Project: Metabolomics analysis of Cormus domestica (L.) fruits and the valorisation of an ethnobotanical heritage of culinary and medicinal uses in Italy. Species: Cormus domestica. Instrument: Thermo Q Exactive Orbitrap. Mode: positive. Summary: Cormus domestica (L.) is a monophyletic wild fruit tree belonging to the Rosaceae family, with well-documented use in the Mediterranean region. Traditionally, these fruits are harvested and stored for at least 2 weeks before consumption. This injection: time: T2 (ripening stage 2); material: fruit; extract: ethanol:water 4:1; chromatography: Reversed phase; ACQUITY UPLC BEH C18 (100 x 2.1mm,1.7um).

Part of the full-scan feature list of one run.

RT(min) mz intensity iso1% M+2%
4.05 195.0988 1.6e6 - -
4.06 395.1310 4.5e6 19 -
4.06 193.0861 1.8e6 - -
4.06 357.1177 1.8e6 18 -
4.06 273.1670 1.3e6 - -
4.07 214.0857 6.0e6 18 -
4.07 195.0651 4.4e6 11 -
4.07 307.0924 3.4e6 17 -
4.07 271.1514 3.0e6 14 -
4.07 453.1001 2.8e6 20 -
4.07 253.0946 1.9e6 - -
4.07 223.0938 1.5e6 - -
4.07 317.1206 1.4e6 - -
4.07 448.1448 1.3e6 21 -
4.07 188.0705 1.2e6 - -
4.07 329.0743 1.2e6 - -
4.07 181.0495 1.1e6 - -
4.07 325.0918 1.1e6 - -
4.07 269.1358 1.1e6 - -
4.07 232.1101 1.1e6 - -
4.07 409.1103 5.0e6 20 -
4.07 115.0389 3.7e6 - -
4.07 225.0757 3.5e6 12 -
4.07 207.0652 2.2e6 - -
4.07 387.1624 1.4e6 - -
4.07 127.0752 1.4e6 - -
4.08 113.0596 6.9e6 7 -
4.08 177.1120 6.7e6 9 -
4.08 131.0702 5.3e6 6 -
4.08 85.0647 1.6e6 - -
4.08 222.1698 1.5e6 - -
4.08 404.1550 1.4e6 19 -
4.08 547.1444 1.2e6 32 -
4.08 159.1017 1.7e6 - -
4.09 343.1362 2.4e6 16 -
4.10 281.1359 2.9e6 15 -
4.10 309.1307 1.7e6 - -
4.10 140.0681 1.7e6 - -
4.10 237.1095 1.2e6 - -
4.11 229.1408 1.9e6 - -
4.12 134.9963 4.3e6 - -
4.12 501.1576 3.4e6 22 -
4.12 324.1053 2.7e6 - -
4.12 302.1233 2.0e6 15 -
4.12 183.0989 1.8e6 - -
4.12 327.1413 1.7e6 17 -
4.12 317.1570 1.6e6 - -
4.12 336.2379 1.4e6 16 -
4.12 143.1066 1.1e6 - -
4.13 313.1620 7.7e6 15 -
4.13 329.1569 2.2e6 16 -
4.13 117.0909 2.0e6 - -
4.13 185.0808 1.9e6 - -
4.13 171.0987 1.2e6 - -
4.14 391.1573 4.2e6 16 -
4.14 381.1154 4.2e6 18 -
4.14 376.1600 2.6e6 16 -
4.14 291.1802 1.9e6 14 -
4.14 167.0703 1.8e6 - -
4.14 386.2019 1.6e6 - -
4.16 265.1045 2.6e6 14 -
4.16 341.1570 2.0e6 19 -
4.16 288.1804 1.7e6 16 -
4.16 260.1492 1.2e6 - -
4.16 147.0439 1.2e6 - -
4.17 307.0787 6.1e6 13 -
4.17 317.1206 3.8e6 13 -
4.17 209.1145 2.3e6 12 -
4.17 312.1652 1.7e6 - -
4.18 393.2470 1.2e6 - -
4.18 109.0647 9.8e6 9 -
4.18 214.1435 3.7e6 11 -
4.18 123.0803 3.5e6 8 -
4.18 186.1124 2.3e6 - -
4.18 295.1151 2.0e6 14 -
4.19 307.0923 3.6e6 14 -
4.19 290.1961 5.4e6 14 -
4.19 262.1648 2.2e6 - -
4.20 329.0742 1.3e6 - -
4.20 390.1393 1.3e6 - -
4.20 385.2807 2.6e6 23 -
4.20 395.0946 2.5e6 18 -
4.21 153.0909 9.6e6 10 -
4.21 185.1145 8.6e6 9 -
4.21 216.1593 7.8e6 12 -
4.21 109.1011 4.9e6 10 -
4.21 188.1280 4.4e6 10 -
4.21 125.0960 3.8e6 9 -
4.21 339.2753 2.6e6 18 -
4.21 271.1150 1.7e6 - -
4.21 177.0544 1.4e6 - -
4.21 171.1016 8.1e6 11 -
4.21 181.0494 2.4e6 - -
4.21 127.1116 1.6e6 - -
4.21 135.0439 1.5e6 - -
4.22 269.0654 3.1e6 14 -
4.22 289.0318 2.3e6 11 -
4.22 353.0178 1.5e6 - -
4.22 284.0764 1.4e6 - -
4.22 267.0498 1.5e6 - -
4.23 211.0939 9.4e6 10 -
4.23 141.0908 1.9e6 - -
4.23 293.0994 3.0e6 16 -
4.23 234.1698 2.0e6 - -
4.23 387.1623 1.9e6 20 -
4.24 273.1307 2.4e6 13 -
4.24 505.0949 1.3e6 24 -
4.24 288.1440 1.2e6 - -
4.25 397.1466 4.2e6 20 -
4.25 213.1122 1.9e6 - -
4.25 265.1045 1.6e6 - -
4.26 297.1308 1.9e6 18 -
4.26 205.1433 3.3e6 11 -
4.26 250.2011 2.3e6 13 -
4.26 291.0861 2.0e6 16 -
4.26 157.1222 1.5e6 - -
4.26 597.1811 1.4e6 31 -
4.26 431.2613 1.3e6 - -
4.27 169.1222 6.1e6 11 -
4.27 151.1116 2.7e6 11 -
4.27 207.0625 1.1e6 - -
4.27 171.0987 4.1e6 - -
4.27 115.0388 3.2e6 - -
4.28 318.0947 1.0e7 17 -
4.28 313.1393 5.9e6 16 5
4.28 371.1674 2.5e6 18 -
4.28 312.1651 1.9e6 - -
4.28 278.1598 1.4e6 - -
4.28 283.1151 4.4e6 14 -
4.28 317.1206 3.6e6 14 -
4.28 306.1910 2.6e6 15 -
4.29 115.0389 3.1e6 - -
4.30 123.0439 6.6e6 7 -
4.30 360.1651 5.8e6 17 -
4.30 163.0752 2.9e6 10 -
4.30 357.1518 1.3e6 - -
4.30 197.0781 1.3e6 - -
4.30 367.1362 1.1e6 - -
4.30 295.1152 6.5e6 - -
4.30 366.2362 2.8e6 14 -
4.30 318.1911 2.7e6 15 -
4.30 290.1597 2.6e6 15 -
4.31 297.1672 2.2e6 13 -
4.31 253.1408 1.9e6 12 -
4.31 239.1251 1.3e6 - -
4.32 473.1052 9.2e6 24 4
4.32 271.0599 4.1e6 17 -
4.32 451.1233 2.0e6 25 -
4.33 111.0804 1.0e7 7 -
4.33 153.0909 6.7e6 10 -
4.33 171.1015 5.1e6 10 -
4.33 125.0960 4.0e6 9 -
4.33 188.1280 2.7e6 10 -
4.33 155.0702 1.5e6 - -
4.33 243.0650 1.3e6 - -
4.33 390.1392 1.2e6 - -
4.33 216.1593 4.8e6 12 -
4.33 225.1094 4.3e6 9 -
4.33 163.0388 4.0e6 11 -
4.33 395.0946 1.5e6 19 -
4.33 185.1173 1.4e6 - -
4.33 235.0938 1.3e6 - -
4.33 481.0951 1.3e6 25 -
4.34 115.0389 3.3e6 - -
4.34 127.0752 1.7e6 - -
4.34 297.1308 1.8e6 - -
4.34 369.1518 1.2e6 - -
4.35 177.1120 2.3e6 - -
4.35 403.1573 1.7e6 19 -
4.35 331.1362 1.4e6 - -
4.35 229.1043 1.3e6 - -
4.35 159.1014 1.1e6 - -
4.35 265.1045 2.6e6 14 -
4.35 129.0909 1.8e6 - -
4.36 283.1152 4.3e6 - -
4.36 309.1307 2.1e6 18 -
4.36 277.1522 1.6e6 - -
4.36 306.1911 1.5e6 - -
4.36 131.0702 1.4e6 - -
4.36 260.1492 1.3e6 - -
4.36 255.1702 1.2e6 - -
4.36 377.1416 1.2e6 - -
4.36 288.1805 1.2e6 - -
4.36 271.1151 3.9e6 12 -
4.36 185.0808 1.6e6 - -
4.37 295.1152 8.9e6 15 -
4.37 351.1413 2.5e6 16 -
4.37 187.1328 1.0e7 12 -
4.37 344.2278 4.1e6 15 -
4.37 290.1598 3.7e6 14 -
4.37 327.2012 1.3e6 - -
4.37 250.2012 1.3e6 - -
4.37 346.1859 1.2e6 - -
4.38 349.1832 4.8e6 16 -
4.38 153.0545 4.3e6 9 -
4.38 318.1911 3.7e6 17 -
4.38 281.1359 3.2e6 14 -
4.38 379.0997 1.7e6 21 -
4.38 304.2118 1.4e6 - -
4.38 374.1444 1.2e6 - -
4.38 358.2070 1.2e6 - -
4.38 169.0495 2.4e6 - -
4.38 273.1321 1.6e6 - -
4.38 363.1624 1.6e6 16 -
4.38 331.1022 1.5e6 - -
4.39 436.2175 4.6e6 21 -
4.39 183.1015 3.5e6 13 -
4.39 137.0596 3.0e6 - -
4.39 165.0909 2.9e6 10 -
4.39 143.0338 2.7e6 - -
4.40 239.0888 2.7e6 11 -
4.40 377.0841 1.8e6 - -
4.40 276.1805 1.4e6 - -
4.40 234.1334 1.4e6 - -
4.40 253.1045 2.7e6 12 -
4.41 290.1961 6.2e6 13 -
4.41 470.3699 3.0e6 23 -
4.41 262.1648 2.9e6 15 -
4.41 245.1382 2.5e6 13 -
4.41 492.3517 1.5e6 22 -
4.42 169.0858 6.1e6 10 -
4.42 322.1736 1.3e6 - -
4.42 127.1116 4.4e6 8 -
4.42 109.1011 4.2e6 11 -
4.42 145.1222 4.2e6 10 -
4.44 132.9581 5.0e6 - -
4.44 337.0916 4.2e6 19 -
4.44 158.0963 4.1e6 7 -
4.44 359.0735 3.4e6 19 -
4.44 354.1181 1.9e6 18 -
4.44 199.0941 1.9e6 - -
4.44 214.0858 1.6e6 - -
4.45 269.1358 8.3e6 13 -
4.45 115.0388 3.4e6 - -
4.45 355.1022 2.2e6 19 -
4.45 292.2117 1.9e6 17 -
4.45 293.1471 1.6e6 - -
4.45 339.1073 1.8e6 18 -
4.45 361.0892 1.4e6 - -
4.45 143.1066 1.2e6 - -
4.46 147.0439 3.1e6 10 -
4.46 325.1732 1.9e6 - -
4.46 605.2201 2.9e6 30 -
4.46 249.1120 1.9e6 - -
4.47 115.0389 3.8e6 - -
4.47 487.1120 1.7e6 22 -
4.47 227.1251 9.1e6 10 -
4.47 373.1831 6.2e6 17 -
4.47 441.1156 2.3e6 22 -
4.47 313.1620 1.2e6 - -
4.47 229.0971 1.1e6 - -
4.48 118.9789 6.8e6 - -
4.48 173.9848 2.9e6 - -
4.48 205.0833 2.8e6 11 -
4.48 126.9813 2.6e6 - -
4.48 136.9894 2.6e6 - -
4.48 165.0910 2.3e6 - -
4.48 135.9817 2.0e6 - -
4.48 153.1272 1.7e6 - -
4.48 280.9954 1.7e6 - -
4.48 128.9795 1.3e6 - -
4.48 134.9963 4.6e6 - -
4.48 225.1094 2.6e6 12 -
4.48 228.1593 1.8e6 - -
4.49 387.1623 2.0e6 17 -
4.50 351.1049 1.0e7 17 -
4.50 346.1495 6.7e6 16 -
4.50 299.1828 1.7e6 - -
4.50 415.1936 2.8e6 20 -
4.50 411.1623 2.1e6 19 -
4.50 155.1065 1.9e6 - -
4.50 185.1174 1.8e6 - -
4.50 403.1573 1.4e6 - -
4.51 211.0938 4.4e6 10 -
4.51 341.1569 1.8e6 16 -
4.51 329.1569 4.4e6 15 -
4.51 435.1835 3.4e6 19 -
4.51 281.0995 2.1e6 15 -
4.52 430.2281 1.8e6 16 -
4.53 143.0338 2.6e6 - -
4.53 264.1957 4.1e6 18 -
4.53 367.1361 1.9e6 18 -
4.53 183.0625 1.7e6 - -
4.53 367.1960 1.2e6 20 -
4.54 371.1674 3.2e6 15 -
4.54 123.0439 1.7e6 - -
4.54 291.1202 1.7e6 14 -
4.55 337.0916 3.4e6 18 -
4.55 233.0419 2.5e6 - -
4.55 163.0388 2.5e6 - -
4.55 359.0735 2.3e6 15 -
4.55 228.0864 1.8e6 - -
4.55 397.1466 1.6e6 21 -
4.55 197.1174 1.1e6 - -
4.55 193.0495 4.0e6 12 -
4.55 287.0890 1.4e6 - -
4.56 185.1143 4.9e6 9 -
4.56 294.1911 3.1e6 15 -
4.56 127.1116 2.5e6 - -
4.56 145.1222 1.2e6 - -
4.57 521.2203 3.6e6 23 -
4.58 261.1121 7.1e6 16 -
4.58 319.1151 3.9e6 17 -
4.58 314.1595 1.4e6 - -
4.58 217.1221 1.3e6 - -
4.58 153.1273 9.7e6 11 -
4.58 362.2412 3.4e6 19 -
4.58 115.0389 3.1e6 - -
4.58 278.1598 2.9e6 12 -
4.58 115.0753 2.5e6 - -
4.58 340.2594 2.2e6 18 -
4.58 299.0891 1.5e6 - -
4.58 135.1167 1.4e6 - -
4.59 306.1910 4.1e6 18 -
4.59 487.2512 1.4e6 25 -
4.60 469.1679 1.8e6 21 -
4.61 207.0990 4.1e6 11 -
4.61 257.1721 2.2e6 - -
4.61 185.1173 2.0e6 - -
4.61 201.1121 1.5e6 - -
4.61 279.1213 2.5e6 17 -
4.61 385.1467 2.4e6 18 -
4.61 285.1309 1.3e6 - -
4.62 115.0389 3.0e6 - -
4.62 297.1308 1.9e6 12 -
4.62 146.1538 6.5e6 9 -
4.63 345.1518 2.7e6 14 -
4.63 269.1358 6.3e6 13 -
4.63 295.1151 3.9e6 12 -
4.63 215.1251 3.7e6 - -
4.63 290.1597 1.6e6 - -
4.63 292.2117 1.5e6 - -
4.64 123.1167 8.0e6 10 -
4.64 407.2626 2.7e6 25 -
4.64 318.1910 1.6e6 20 -
4.64 299.1828 1.3e6 - -
4.65 375.1259 4.3e6 18 -
4.65 411.1989 2.4e6 25 -
4.65 425.1569 1.4e6 28 -
4.65 95.0854 1.2e6 - -
4.65 385.2807 1.2e6 - -
4.65 159.1014 4.6e6 8 -
4.65 225.1483 4.1e6 14 -
4.65 151.1116 3.8e6 12 -
4.65 435.1834 3.1e6 19 -
4.65 209.1534 3.1e6 13 -
4.65 149.0960 3.0e6 10 -
4.65 135.1167 2.8e6 10 -
4.65 177.1120 2.8e6 - -
4.65 370.1706 2.3e6 - -
4.65 163.1116 2.1e6 13 -
4.65 189.1272 2.0e6 - -
4.65 404.2276 1.4e6 - -
4.65 119.0854 1.3e6 - -
4.65 335.1334 1.1e6 - -
4.66 169.1222 6.7e6 10 -
4.66 250.2011 4.1e6 13 -
4.66 161.1323 1.8e6 14 -
4.66 430.2281 1.7e6 18 -
4.66 157.1222 1.4e6 - -
4.66 795.3773 1.1e6 43 -
4.66 387.2011 8.7e6 21 -
4.66 329.1569 4.5e6 17 -
4.66 352.2328 1.4e6 - -
4.66 289.0958 1.1e6 - -
4.67 541.2253 1.7e6 26 -
4.67 393.2093 4.3e6 19 -
4.67 388.2539 4.2e6 17 -
4.67 469.1678 3.3e6 23 -
4.67 464.2124 2.5e6 22 -
4.68 294.1911 4.9e6 14 -
4.68 306.1910 4.1e6 14 -
4.68 415.1936 2.4e6 20 -
4.68 402.2332 1.8e6 18 -
4.68 278.1598 2.8e6 12 -
4.68 407.1886 1.7e6 18 -
4.68 421.1678 1.7e6 - -
4.68 121.1011 1.7e6 - -
4.68 416.2123 1.6e6 - -
4.68 287.0890 1.2e6 - -
4.68 299.0890 1.1e6 - -
4.69 283.1151 7.5e6 13 -
4.70 193.0495 1.1e7 10 -
4.70 251.0888 3.8e6 11 -
4.70 355.1022 3.6e6 19 -
4.70 378.2361 2.2e6 - -
4.70 209.1146 9.1e6 11 -
4.70 377.0841 7.9e6 19 -
4.70 356.2542 2.4e6 19 -
4.70 274.1648 2.0e6 - -
4.71 410.2623 3.3e6 21 -
4.71 453.1178 1.8e6 30 -
4.71 211.1303 1.0e7 10 -
4.71 153.1273 8.1e6 12 -
4.72 272.1855 2.6e6 17 -
4.72 244.1542 1.9e6 - -
4.72 249.1106 4.1e6 15 -
4.74 277.1046 2.8e6 14 -
4.74 605.2201 2.4e6 29 -
4.74 325.1393 2.2e6 15 -
